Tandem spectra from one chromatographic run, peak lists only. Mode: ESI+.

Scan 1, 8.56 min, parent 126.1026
# Ion m/z	rel. int.
126.103	1000
109.076	379
85.077	266
86.084	91
82.066	74
84.056	72
83.061	61
96.081	50
84.081	45
99.092	30

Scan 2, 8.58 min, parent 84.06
# Ion m/z	rel. int.
84.045	1000
84.064	270
84.056	248
84.081	42

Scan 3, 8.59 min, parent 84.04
# Ion m/z	rel. int.
84.045	1000
84.064	322
84.056	305
84.081	48

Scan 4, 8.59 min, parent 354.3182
# Ion m/z	rel. int.
131.089	1000
95.016	927
117.073	922
77.006	560
75.027	540
93.037	498
79.022	344
147.084	300
145.104	176
121.068	173

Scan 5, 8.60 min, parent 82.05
# Ion m/z	rel. int.
82.053	1000
82.021	734
82.066	622
82.049	428
81.045	417

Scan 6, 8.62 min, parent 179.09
# Ion m/z	rel. int.
137.082	1000
179.093	183
95.061	175
150.951	76
134.956	65
120.056	34
161.082	31
110.072	30
138.103	29
162.103	21

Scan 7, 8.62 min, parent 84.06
# Ion m/z	rel. int.
84.045	1000
84.056	302
84.064	283
84.081	51

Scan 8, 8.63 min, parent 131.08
# Ion m/z	rel. int.
85.077	1000
88.005	263
98.048	192
97.010	81
89.941	61

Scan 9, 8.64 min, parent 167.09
# Ion m/z	rel. int.
125.082	1000
167.092	203
150.102	135
109.076	98
124.087	48
126.102	47
149.023	46
111.092	39
85.077	29
107.086	26

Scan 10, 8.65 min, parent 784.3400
# Ion m/z	rel. int.
347.102	1000
345.087	275
511.174	251
348.110	233
346.095	218
454.138	151
512.178	140
361.103	137
522.200	116
362.113	114

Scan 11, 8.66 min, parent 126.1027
# Ion m/z	rel. int.
126.103	1000
109.076	399
85.077	295
86.084	88
84.056	85
82.066	83
83.061	51
96.081	48
84.081	47
99.092	35

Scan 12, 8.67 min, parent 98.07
# Ion m/z	rel. int.
98.072	1000
81.045	270
87.005	96
77.999	14
90.948	13
86.004	10
84.027	6

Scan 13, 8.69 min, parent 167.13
# Ion m/z	rel. int.
125.082	1000
167.129	136
150.103	106
109.077	72
124.087	44
149.024	42
126.103	30
83.061	28
112.087	26
111.092	21

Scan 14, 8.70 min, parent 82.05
# Ion m/z	rel. int.
82.053	1000
82.066	676
82.021	442
81.045	398
82.049	354

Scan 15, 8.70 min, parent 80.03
# Ion m/z	rel. int.
80.025	1000
80.021	317
80.050	118

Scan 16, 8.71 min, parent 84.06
# Ion m/z	rel. int.
84.045	1000
84.056	403
84.064	261
84.081	53
83.061	5

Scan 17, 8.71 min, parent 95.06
# Ion m/z	rel. int.
95.061	1000
78.034	35
93.070	25
75.030	14

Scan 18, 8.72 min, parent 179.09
# Ion m/z	rel. int.
137.082	1000
179.093	182
95.061	170
134.956	51
150.951	48
120.056	37
161.082	36
110.072	26
138.103	21
136.087	18

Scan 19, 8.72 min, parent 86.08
# Ion m/z	rel. int.
86.080	1000
86.084	701
86.060	623
86.044	500
86.097	310
85.077	169
86.074	151
86.037	127

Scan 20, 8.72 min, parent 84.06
# Ion m/z	rel. int.
84.045	1000
84.056	429
84.064	344
84.081	48
83.061	6

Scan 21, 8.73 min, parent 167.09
# Ion m/z	rel. int.
125.082	1000
167.093	196
150.102	103
109.076	87
124.087	43
149.023	35
111.092	26
126.103	23
85.076	22
98.072	20

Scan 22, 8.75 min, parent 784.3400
# Ion m/z	rel. int.
347.102	1000
511.173	309
348.110	296
345.086	275
346.095	237
454.139	207
512.179	166
361.106	146
522.200	125
482.172	113

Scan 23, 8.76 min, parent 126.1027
# Ion m/z	rel. int.
126.103	1000
109.076	385
85.077	296
84.056	111
86.084	94
82.066	68
83.061	61
96.081	53
84.081	30
98.072	27

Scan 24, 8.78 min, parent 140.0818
# Ion m/z	rel. int.
98.072	1000
122.071	467
140.082	382
99.056	169
116.972	124
97.076	71
123.092	66
123.055	49
99.092	44
81.045	44

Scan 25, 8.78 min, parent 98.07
# Ion m/z	rel. int.
98.072	1000
81.045	244
87.005	51
77.999	8
86.004	5

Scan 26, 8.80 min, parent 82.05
# Ion m/z	rel. int.
82.053	1000
82.066	589
81.045	526
82.049	288
82.021	264

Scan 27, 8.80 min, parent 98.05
# Ion m/z	rel. int.
98.048	1000
81.045	924
87.004	190
90.948	46
77.999	43
74.999	25
79.055	20

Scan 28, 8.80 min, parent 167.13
# Ion m/z	rel. int.
125.082	1000
167.129	146
150.102	111
109.076	68
124.087	36
149.023	32
126.103	27
111.092	23
85.077	21
98.072	16

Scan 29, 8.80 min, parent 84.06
# Ion m/z	rel. int.
84.045	1000
84.056	713
84.064	507
84.081	93
83.061	6

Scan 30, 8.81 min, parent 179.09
# Ion m/z	rel. int.
137.082	1000
179.093	179
95.061	173
120.056	32
161.082	29
138.103	26
150.951	25
134.956	22
110.072	22
96.056	18

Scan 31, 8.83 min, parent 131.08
# Ion m/z	rel. int.
85.077	1000
88.005	174
98.048	93
97.010	78
89.940	71
86.060	41
90.975	33

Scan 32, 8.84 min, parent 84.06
# Ion m/z	rel. int.
84.045	1000
84.056	892
84.064	491
84.081	99
83.061	13

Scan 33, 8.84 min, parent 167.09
# Ion m/z	rel. int.
125.082	1000
167.092	234
150.103	98
109.076	62
149.023	33
126.102	25
124.087	24
98.072	21
85.077	19
126.066	18

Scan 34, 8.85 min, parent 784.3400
# Ion m/z	rel. int.
347.102	1000
511.174	326
345.087	298
346.095	244
348.111	202
454.140	164
360.098	152
512.180	135
362.113	123
639.290	112

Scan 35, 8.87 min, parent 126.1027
# Ion m/z	rel. int.
126.103	1000
109.076	420
85.077	324
84.056	152
86.084	116
82.066	84
96.081	58
83.061	49
84.081	48
99.092	29

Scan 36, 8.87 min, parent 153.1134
# Ion m/z	rel. int.
112.087	1000
153.113	852
110.072	281
111.092	245
136.087	242
95.061	137
85.077	104
111.080	93
97.065	42
135.117	39

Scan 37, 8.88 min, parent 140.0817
# Ion m/z	rel. int.
98.072	1000
122.071	478
140.082	464
116.972	156
99.056	151
97.076	74
123.092	59
99.092	49
123.055	43
81.045	33

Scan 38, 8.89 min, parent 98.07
# Ion m/z	rel. int.
98.072	1000
81.045	277
87.005	39
90.948	6

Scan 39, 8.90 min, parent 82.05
# Ion m/z	rel. int.
82.053	1000
82.049	402
80.058	32

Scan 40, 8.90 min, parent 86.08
# Ion m/z	rel. int.
86.080	1000
86.044	979
86.084	892
86.061	619
85.077	320
86.097	315
86.037	205
86.073	128

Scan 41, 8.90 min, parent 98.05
# Ion m/z	rel. int.
98.048	1000
81.045	981
87.005	118
83.061	25
86.004	25

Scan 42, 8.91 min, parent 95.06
# Ion m/z	rel. int.
95.061	1000
93.070	82
78.035	31
87.017	16

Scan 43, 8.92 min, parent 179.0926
# Ion m/z	rel. int.
137.082	1000
179.093	178
95.061	178
161.082	31
120.056	28
134.956	24
150.951	22
110.071	22
136.087	17
138.103	16

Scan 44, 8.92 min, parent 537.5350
# Ion m/z	rel. int.
282.279	1000
281.295	219
299.305	131
347.175	10

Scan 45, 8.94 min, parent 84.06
# Ion m/z	rel. int.
84.056	1000
84.045	781
84.064	404
84.081	97

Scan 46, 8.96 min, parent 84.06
# Ion m/z	rel. int.
84.056	1000
84.045	743
84.064	426
84.081	88
83.979	6

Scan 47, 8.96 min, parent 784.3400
# Ion m/z	rel. int.
347.103	1000
511.173	327
345.086	269
348.110	237
346.094	218
454.139	186
639.292	113
360.098	106
362.114	99
361.106	98

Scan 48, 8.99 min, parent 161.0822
# Ion m/z	rel. int.
161.082	1000
120.056	764
93.045	376
79.030	255
121.064	174
134.071	173
119.061	76
96.045	75
92.050	46
95.061	45

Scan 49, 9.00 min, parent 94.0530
# Ion m/z	rel. int.
94.053	1000
78.888	208

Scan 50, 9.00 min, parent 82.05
# Ion m/z	rel. int.
82.053	1000
82.049	442
75.000	27

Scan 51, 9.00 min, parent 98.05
# Ion m/z	rel. int.
81.045	1000
98.048	969
87.005	42
81.070	22
80.050	19

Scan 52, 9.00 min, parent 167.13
# Ion m/z	rel. int.
125.082	1000
167.129	107
150.102	78
109.076	59
126.103	25
149.024	24
124.087	20
110.084	15
84.056	15
111.092	13

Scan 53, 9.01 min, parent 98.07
# Ion m/z	rel. int.
98.072	1000
81.045	210
87.005	25

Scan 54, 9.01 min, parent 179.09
# Ion m/z	rel. int.
137.082	1000
179.093	177
95.061	155
161.082	37
120.055	35
150.951	24
110.072	20
134.956	20
138.102	19
162.103	11

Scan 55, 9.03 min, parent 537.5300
# Ion m/z	rel. int.
282.279	1000
281.295	234
299.305	117

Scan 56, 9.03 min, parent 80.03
# Ion m/z	rel. int.
80.025	1000
80.021	333
80.050	146

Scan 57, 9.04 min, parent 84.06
# Ion m/z	rel. int.
84.056	1000
84.045	503
84.064	420
84.081	92
83.061	8

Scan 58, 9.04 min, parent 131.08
# Ion m/z	rel. int.
85.077	1000
88.005	567
98.048	259
97.010	242

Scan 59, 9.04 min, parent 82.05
# Ion m/z	rel. int.
82.053	1000
82.066	627
81.045	459
82.049	422
82.021	143
82.043	134

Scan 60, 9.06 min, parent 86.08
# Ion m/z	rel. int.
86.080	1000
76.046	21

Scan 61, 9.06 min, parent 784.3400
# Ion m/z	rel. int.
347.103	1000
345.085	263
511.173	251
346.093	206
348.111	199
454.139	180
482.170	149
512.180	114
674.282	95
540.213	90

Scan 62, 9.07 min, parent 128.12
# Ion m/z	rel. int.
111.092	1000
128.118	131
85.077	108
85.040	22
86.060	12

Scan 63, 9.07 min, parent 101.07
# Ion m/z	rel. int.
101.071	1000
83.050	270
84.081	164
84.069	153
86.085	16

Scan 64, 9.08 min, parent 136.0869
# Ion m/z	rel. int.
136.087	1000
95.061	389
109.076	227
96.069	154
119.061	53
83.061	29
107.061	19
91.055	18
130.938	14
108.089	13

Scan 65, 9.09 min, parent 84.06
# Ion m/z	rel. int.
84.056	1000
84.045	567
84.064	345
84.081	79
83.061	12

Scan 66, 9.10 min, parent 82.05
# Ion m/z	rel. int.
82.053	1000
82.066	682
81.045	483
82.049	477
82.021	122

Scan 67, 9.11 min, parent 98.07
# Ion m/z	rel. int.
98.072	1000
81.045	247
87.004	8
76.999	8
86.004	7
80.050	7
83.061	6

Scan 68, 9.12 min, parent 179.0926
# Ion m/z	rel. int.
137.082	1000
95.061	182
179.093	180
120.056	35
110.071	30
161.082	26
138.102	24
150.951	23
134.957	17
162.103	14

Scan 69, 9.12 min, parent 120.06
# Ion m/z	rel. int.
79.022	1000
79.030	820
93.045	672
92.058	134
105.070	125
91.055	37

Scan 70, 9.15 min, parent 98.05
# Ion m/z	rel. int.
98.048	1000
81.045	946
86.004	77
87.005	59
83.061	38
76.999	20

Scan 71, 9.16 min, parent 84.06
# Ion m/z	rel. int.
84.056	1000
84.045	547
84.064	350
84.081	125

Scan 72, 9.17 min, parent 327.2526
# Ion m/z	rel. int.
127.112	1000
109.101	383
327.253	144
83.086	17

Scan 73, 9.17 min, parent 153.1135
# Ion m/z	rel. int.
112.087	1000
153.113	641
136.087	254
111.092	220
110.072	155
95.061	129
85.077	117
111.080	65
97.065	38
135.117	30

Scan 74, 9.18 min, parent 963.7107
# Ion m/z	rel. int.
493.350	1000
327.253	911
349.235	676
127.112	334
109.102	39
167.104	16

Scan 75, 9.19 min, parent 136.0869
# Ion m/z	rel. int.
136.087	1000
95.061	344
109.076	222
96.069	176
119.060	36
82.066	29
83.061	24
108.056	20
107.061	19
133.975	18

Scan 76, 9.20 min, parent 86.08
# Ion m/z	rel. int.
86.084	1000
86.080	825
86.044	659
86.061	537
85.077	254
86.097	238
86.073	159
86.037	136

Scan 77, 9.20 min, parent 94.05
# Ion m/z	rel. int.
94.066	1000
94.042	363
94.053	292
93.045	230

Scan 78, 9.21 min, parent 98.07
# Ion m/z	rel. int.
98.072	1000
81.045	207
86.004	12
87.005	10
95.010	7

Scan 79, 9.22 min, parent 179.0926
# Ion m/z	rel. int.
137.082	1000
179.093	195
95.061	164
138.103	31
120.056	31
161.082	26
110.072	24
150.951	17
136.087	17
97.040	14

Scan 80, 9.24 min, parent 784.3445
# Ion m/z	rel. int.
347.103	1000
511.173	351
345.089	253
348.110	231
346.095	198
482.168	152
454.136	133
362.112	68
540.212	66
361.107	59

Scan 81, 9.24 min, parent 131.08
# Ion m/z	rel. int.
85.076	1000
88.005	651
98.048	252
97.010	88
89.940	66
115.964	60
131.084	56
108.015	39

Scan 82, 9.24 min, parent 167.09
# Ion m/z	rel. int.
125.082	1000
167.093	204
150.103	108
109.076	59
149.023	23
126.103	21
124.087	20
98.072	16
111.092	14
85.077	11

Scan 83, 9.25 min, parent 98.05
# Ion m/z	rel. int.
98.048	1000
81.045	673
86.004	74
87.005	32
76.999	28
83.061	21

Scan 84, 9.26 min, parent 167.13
# Ion m/z	rel. int.
125.082	1000
150.102	116
167.129	113
109.076	55
149.024	24
126.103	22
124.087	21
126.067	17
98.072	13
107.086	13

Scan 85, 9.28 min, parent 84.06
# Ion m/z	rel. int.
84.056	1000
84.045	494
84.064	369
84.081	91
83.061	9

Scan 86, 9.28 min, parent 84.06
# Ion m/z	rel. int.
84.056	1000
84.045	487
84.064	310
84.081	103
83.061	9

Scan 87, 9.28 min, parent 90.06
# Ion m/z	rel. int.
88.005	1000
84.946	124
87.005	40
77.055	27

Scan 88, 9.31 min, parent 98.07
# Ion m/z	rel. int.
98.072	1000
81.045	215
86.004	25
95.009	9
81.070	8

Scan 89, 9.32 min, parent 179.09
# Ion m/z	rel. int.
137.082	1000
179.093	175
95.061	172
120.056	34
110.071	22
134.956	21
161.082	21
138.103	20
150.951	18
136.087	15

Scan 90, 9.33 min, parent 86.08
# Ion m/z	rel. int.
86.080	1000
80.992	15

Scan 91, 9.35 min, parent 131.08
# Ion m/z	rel. int.
85.077	1000
88.005	250
98.048	241

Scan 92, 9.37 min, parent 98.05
# Ion m/z	rel. int.
98.048	1000
81.045	625
83.056	31
86.004	26
81.070	17

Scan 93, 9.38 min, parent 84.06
# Ion m/z	rel. int.
84.056	1000
84.045	473
84.064	304
84.081	92
83.061	10

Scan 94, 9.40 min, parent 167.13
# Ion m/z	rel. int.
125.082	1000
167.129	118
150.102	104
109.076	61
149.023	31
126.103	21
85.076	18
111.092	14
107.086	13
112.087	13

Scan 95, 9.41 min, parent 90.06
# Ion m/z	rel. int.
88.005	1000
87.004	38
84.946	24

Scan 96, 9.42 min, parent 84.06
# Ion m/z	rel. int.
84.056	1000
84.045	456
84.064	278
84.081	87
83.061	8

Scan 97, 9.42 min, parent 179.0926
# Ion m/z	rel. int.
137.082	1000
179.093	186
95.061	168
120.056	35
161.082	28
110.071	23
150.951	18
134.956	18
138.102	18
96.056	15

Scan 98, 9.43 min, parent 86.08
# Ion m/z	rel. int.
86.080	1000
77.882	19

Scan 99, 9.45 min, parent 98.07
# Ion m/z	rel. int.
98.072	1000
81.045	224
87.005	31
81.053	28
86.004	13
83.056	9
83.061	5

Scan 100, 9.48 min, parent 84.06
# Ion m/z	rel. int.
84.056	1000
84.045	474
84.064	302
84.081	90
83.061	10

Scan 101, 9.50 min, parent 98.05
# Ion m/z	rel. int.
98.048	1000
81.045	589
87.005	51
86.004	38
95.009	18
80.050	18
76.999	15

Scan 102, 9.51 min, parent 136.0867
# Ion m/z	rel. int.
136.087	1000
95.061	367
109.076	229
96.069	165
119.061	30
83.061	24
116.042	16
96.045	16
107.061	15
93.045	13

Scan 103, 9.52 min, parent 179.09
# Ion m/z	rel. int.
137.082	1000
95.061	165
179.093	165
161.082	30
120.056	28
110.071	22
138.103	22
150.951	20
134.956	17
162.103	12

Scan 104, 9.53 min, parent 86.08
# Ion m/z	rel. int.
86.084	1000
86.080	724
86.061	529
86.044	495
85.077	256
86.097	130
86.037	101

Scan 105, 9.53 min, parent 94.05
# Ion m/z	rel. int.
94.053	1000
83.942	138

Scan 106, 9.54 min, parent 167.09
# Ion m/z	rel. int.
125.082	1000
167.093	183
150.102	103
109.076	58
149.023	28
126.103	24
111.092	17
85.077	15
110.084	14
124.087	14

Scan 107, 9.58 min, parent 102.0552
# Ion m/z	rel. int.
84.053	1000
85.085	897
102.055	559
87.953	515

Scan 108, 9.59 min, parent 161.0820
# Ion m/z	rel. int.
161.082	1000
120.056	912
93.045	404
79.030	287
121.064	201
134.071	163
119.061	93
95.061	80
133.065	65
96.045	63

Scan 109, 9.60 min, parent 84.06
# Ion m/z	rel. int.
84.056	1000
84.045	428
84.064	290
84.081	95
83.061	9

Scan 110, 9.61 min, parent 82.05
# Ion m/z	rel. int.
82.053	1000
82.066	741
81.045	508
82.049	460
82.021	79

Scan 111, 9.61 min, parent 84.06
# Ion m/z	rel. int.
84.056	1000
84.045	451
84.064	301
84.081	90
83.061	6

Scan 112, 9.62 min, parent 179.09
# Ion m/z	rel. int.
137.082	1000
179.093	177
95.061	146
161.082	31
120.056	30
110.072	20
138.103	19
134.956	17
150.951	17
162.103	16

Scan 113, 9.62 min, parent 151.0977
# Ion m/z	rel. int.
151.098	1000
111.079	768
110.072	334
124.087	116
109.076	75
134.071	70
107.086	56
93.070	55
84.056	39
83.061	32

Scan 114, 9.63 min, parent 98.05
# Ion m/z	rel. int.
98.048	1000
81.045	737
83.056	28
86.004	26

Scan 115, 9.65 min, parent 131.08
# Ion m/z	rel. int.
88.005	1000
85.077	603
97.010	501
115.964	266
89.940	142
98.048	135
116.972	73
121.967	47

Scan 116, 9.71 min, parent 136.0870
# Ion m/z	rel. int.
136.087	1000
95.061	363
109.076	233
96.069	189
119.061	66
107.061	18
83.061	16
93.045	14

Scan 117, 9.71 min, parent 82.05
# Ion m/z	rel. int.
82.053	1000
82.049	403
80.050	28

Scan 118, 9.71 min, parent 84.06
# Ion m/z	rel. int.
84.056	1000
84.064	272
77.948	5

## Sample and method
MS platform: Q Exactive
Preparation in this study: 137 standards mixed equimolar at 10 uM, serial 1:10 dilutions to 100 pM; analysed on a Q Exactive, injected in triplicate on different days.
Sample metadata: method: Q Exactive; run type: standard; material: mixture of 137 standard compounds; dose: 10 uM
Title: 137 Standarts QE No Background
